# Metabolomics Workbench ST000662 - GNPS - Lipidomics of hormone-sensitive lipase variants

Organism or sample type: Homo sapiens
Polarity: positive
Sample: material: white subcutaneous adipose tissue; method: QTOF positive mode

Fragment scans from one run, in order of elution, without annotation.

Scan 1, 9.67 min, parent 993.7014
strong (>30%): 195.036
medium (5-30%): 116.970 601.515 647.498 648.505 885.775 885.802 976.804
weak (<5%): 868.724 955.666

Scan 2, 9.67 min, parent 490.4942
strong (>30%): 252.269 490.498
medium (5-30%): 430.372
weak (<5%): 204.113 205.115 250.251 251.258 428.365 429.369 448.374

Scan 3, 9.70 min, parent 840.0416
strong (>30%): 495.439 567.440 579.528 580.528 597.479 825.694
medium (5-30%): 547.464 578.515 599.497 623.502

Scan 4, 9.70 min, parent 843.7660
strong (>30%): 544.442 545.454 546.457 547.469 548.472 572.473 597.486 598.489 600.503 826.695

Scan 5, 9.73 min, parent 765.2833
strong (>30%): 467.406 468.414 492.412 493.425 520.443 521.456 547.470 548.476 549.483 576.508

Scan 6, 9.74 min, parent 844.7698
strong (>30%): 521.456 522.460 523.463 547.467 548.474 549.479 571.466 573.481 599.496 827.702

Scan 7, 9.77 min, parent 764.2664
strong (>30%): 465.392 467.405 491.410 493.423 519.440 547.468 549.482 575.504 579.530
medium (5-30%): 746.595

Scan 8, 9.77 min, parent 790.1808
strong (>30%): 491.407 493.425 495.441 517.429 519.440 534.526 545.458 547.468 573.486 773.654

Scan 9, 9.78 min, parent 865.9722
strong (>30%): 551.494 552.509 566.482 577.509 578.517 591.489 592.500 604.540 835.677 848.739

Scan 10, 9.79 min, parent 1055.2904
strong (>30%): 1055.289
medium (5-30%): 281.050 355.072 429.091 430.095 943.723
weak (<5%): 282.049 356.073 504.113 943.673

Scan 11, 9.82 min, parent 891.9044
strong (>30%): 577.516 578.521 592.500 617.512 618.515 874.754
medium (5-30%): 576.505 591.496 604.531 877.726

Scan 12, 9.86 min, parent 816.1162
strong (>30%): 519.441 521.453 545.450 577.523 599.504 799.677 812.685
medium (5-30%): 495.445 517.422 534.520

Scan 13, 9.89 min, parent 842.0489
strong (>30%): 545.454 549.485 599.500 827.704
medium (5-30%): 261.223 521.453 523.470 525.462 547.476 571.469

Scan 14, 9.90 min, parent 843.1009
strong (>30%): 521.456 523.472 545.454 547.469 549.488 571.466 575.503 597.486 599.502 825.693

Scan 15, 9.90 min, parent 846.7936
strong (>30%): 547.466 548.474 549.479 550.490 551.494 573.481 574.490 575.494 601.510 829.716

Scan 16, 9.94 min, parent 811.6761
strong (>30%): 811.675
medium (5-30%): 495.438 521.453 523.469 549.483 577.515
weak (<5%): 211.207 265.253 617.175 618.180

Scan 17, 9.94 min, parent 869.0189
strong (>30%): 523.471
medium (5-30%): 311.237 547.468 549.485 571.469 573.484 595.470 597.489 623.501 851.711

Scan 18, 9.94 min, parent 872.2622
strong (>30%): 573.485 574.490 575.496 576.505 577.509 598.490 599.495 600.505 601.509 855.732

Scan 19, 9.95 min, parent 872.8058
strong (>30%): 573.482 574.488 575.494 576.504 577.508 598.489 599.493 600.505 601.508 855.730

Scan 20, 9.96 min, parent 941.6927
strong (>30%): 941.693
medium (5-30%): 925.723
weak (<5%): 577.517 578.516 601.520 603.533 604.534 630.551 661.418 924.770

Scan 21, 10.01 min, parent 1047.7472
strong (>30%): 195.036 951.736 1047.753
medium (5-30%): 116.968 853.707 951.776
weak (<5%): 671.490 852.704

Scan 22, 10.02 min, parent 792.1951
strong (>30%): 493.426 495.442 519.440 521.452 547.471 575.499
medium (5-30%): 523.468 549.489 577.527 792.198

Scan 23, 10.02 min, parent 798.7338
strong (>30%): 798.733
medium (5-30%): 497.447 498.448 523.462 524.466 525.473 551.495 552.497 553.500 581.534

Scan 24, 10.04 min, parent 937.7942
strong (>30%): 937.792
medium (5-30%): 59.065 852.711
weak (<5%): 575.499 577.532 601.516 602.520 603.525 920.775 934.816

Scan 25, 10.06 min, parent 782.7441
strong (>30%): 509.456 523.471 537.487
medium (5-30%): 481.425 495.440 551.502 565.519

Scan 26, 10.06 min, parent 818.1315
strong (>30%): 519.439 521.456 547.472 573.484 575.498 601.517
medium (5-30%): 523.472 545.462 783.679 816.151

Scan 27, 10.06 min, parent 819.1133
strong (>30%): 519.438 521.455 547.471 575.499 601.519
medium (5-30%): 522.457 523.476 545.456 573.484 602.517

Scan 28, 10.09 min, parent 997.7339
strong (>30%): 195.037 601.519 997.734
medium (5-30%): 116.970 339.291 575.504 603.532 623.504 625.517 649.520

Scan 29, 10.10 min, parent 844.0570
strong (>30%): 523.470 545.444 547.468 549.486 571.468 573.483 599.509 601.525 829.714
medium (5-30%): 545.464

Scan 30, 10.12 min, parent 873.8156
strong (>30%): 573.484 574.487 575.499 576.502 578.518 599.499 600.503 601.516 602.517 856.740

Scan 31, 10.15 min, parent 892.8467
strong (>30%): 892.844
medium (5-30%): 262.253 612.605 877.722
weak (<5%): 264.270 575.500 597.483 610.591 621.483 874.853

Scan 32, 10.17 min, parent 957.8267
strong (>30%): 954.753
medium (5-30%): 102.093 102.131 576.498 601.515 602.529 627.548 675.520 677.551 882.757

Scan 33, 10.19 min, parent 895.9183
strong (>30%): 599.500 881.754
medium (5-30%): 525.466 551.501 577.518 600.503 601.517 613.479 617.507 863.761

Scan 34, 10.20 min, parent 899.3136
strong (>30%): 599.501 600.505 601.516 602.520 603.534 604.536 882.759
medium (5-30%): 626.522 864.749 881.757

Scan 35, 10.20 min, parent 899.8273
strong (>30%): 599.500 600.503 601.515 602.518 603.533 604.533 882.757
medium (5-30%): 576.505 626.520 864.748

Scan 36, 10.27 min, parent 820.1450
strong (>30%): 521.457 523.469 547.472 549.483 575.500
medium (5-30%): 135.118 537.480 577.521 603.531
weak (<5%): 548.502

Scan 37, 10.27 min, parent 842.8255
strong (>30%): 842.828
medium (5-30%): 236.239 264.268 586.590
weak (<5%): 545.453 558.553 560.571 614.633 825.710 827.703

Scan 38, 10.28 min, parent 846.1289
strong (>30%): 547.469 549.483 573.488 575.500 601.515
medium (5-30%): 263.236 551.504 577.508 603.530 829.716

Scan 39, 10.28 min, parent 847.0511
strong (>30%): 547.469 549.485 573.484 575.500 601.516
medium (5-30%): 550.490 551.501 577.517 603.532 829.725

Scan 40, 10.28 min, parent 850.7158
strong (>30%): 549.484 550.489 551.493 552.504 553.508 575.501 576.505 577.508 578.520 579.523

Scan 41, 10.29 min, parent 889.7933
strong (>30%): 889.790
medium (5-30%): 59.065 575.497 577.511 601.511 603.526
weak (<5%): 263.236 265.251 313.272 339.287

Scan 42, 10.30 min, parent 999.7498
strong (>30%): 195.036 999.745
medium (5-30%): 116.970 601.521 905.738 933.792 982.692
weak (<5%): 939.750 997.043

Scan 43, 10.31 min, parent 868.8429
strong (>30%): 868.843
medium (5-30%): 262.253 612.605
weak (<5%): 236.236 264.268 392.391 584.574 586.590 614.617 866.058

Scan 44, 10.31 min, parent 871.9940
strong (>30%): 573.485 574.489 575.506 576.505 577.513 599.499
medium (5-30%): 598.486 601.515 854.722 855.738

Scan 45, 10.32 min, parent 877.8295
strong (>30%): 576.505 577.508 578.514 579.523 580.526 602.520 603.523 604.527
medium (5-30%): 575.500 860.766

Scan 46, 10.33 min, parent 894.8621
strong (>30%): 894.860
medium (5-30%): 262.254 612.606
weak (<5%): 264.270 392.389 601.516 610.587 614.622 883.772 892.033

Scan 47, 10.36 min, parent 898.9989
strong (>30%): 577.517 599.501 601.516 625.515 881.755
medium (5-30%): 287.236 313.274 551.500 575.501 603.532

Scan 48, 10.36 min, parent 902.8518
strong (>30%): 601.513 602.518 603.522 604.534 605.536 885.775
medium (5-30%): 600.504 628.535 629.539 867.766

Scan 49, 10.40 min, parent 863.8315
strong (>30%): 563.502 564.505 566.521 576.506 577.518 578.521 589.518 590.521 603.533 604.536

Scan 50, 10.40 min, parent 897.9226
strong (>30%): 575.502 589.514 591.528 600.505 601.515 603.529
medium (5-30%): 599.504 615.531 617.544 880.738

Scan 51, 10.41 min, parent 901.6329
strong (>30%): 600.504 601.515 602.519 603.531 604.535 884.772
medium (5-30%): 578.521 599.501 606.549 628.536

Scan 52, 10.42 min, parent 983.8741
strong (>30%): 577.516 599.501 601.515 603.531 625.518 627.530 629.546 653.546 909.787 983.876

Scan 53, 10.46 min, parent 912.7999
strong (>30%): 577.513 603.528 912.793
medium (5-30%): 239.236 265.251 339.287 575.499 578.530 605.541 615.533

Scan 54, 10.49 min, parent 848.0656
strong (>30%): 549.486 575.504 577.519
medium (5-30%): 548.469 550.499 551.500 574.490 576.506 602.520 603.533

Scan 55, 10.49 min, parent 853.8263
strong (>30%): 552.504 553.509 554.512 578.522 579.525 580.528
medium (5-30%): 550.491 551.495 577.517 608.558

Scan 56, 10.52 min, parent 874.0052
strong (>30%): 574.489 575.500 576.504 577.518 600.506 601.518 856.743
medium (5-30%): 573.488 599.501 602.520

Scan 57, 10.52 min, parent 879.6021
strong (>30%): 578.520 579.524 580.527 604.536 605.539 606.543
medium (5-30%): 577.513 581.537 603.533 862.781

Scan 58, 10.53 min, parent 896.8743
strong (>30%): 896.875
medium (5-30%): 262.253 264.270 599.500 612.604 614.621 881.752
weak (<5%): 597.487 601.514 625.510

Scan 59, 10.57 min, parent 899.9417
strong (>30%): 591.530 599.499 600.504 601.518 602.520 603.531 882.759
medium (5-30%): 577.514 604.532 617.546

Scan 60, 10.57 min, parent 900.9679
strong (>30%): 601.517 603.532
medium (5-30%): 599.501 883.770
weak (<5%): 339.290 577.516 579.532 605.547 627.532 865.762
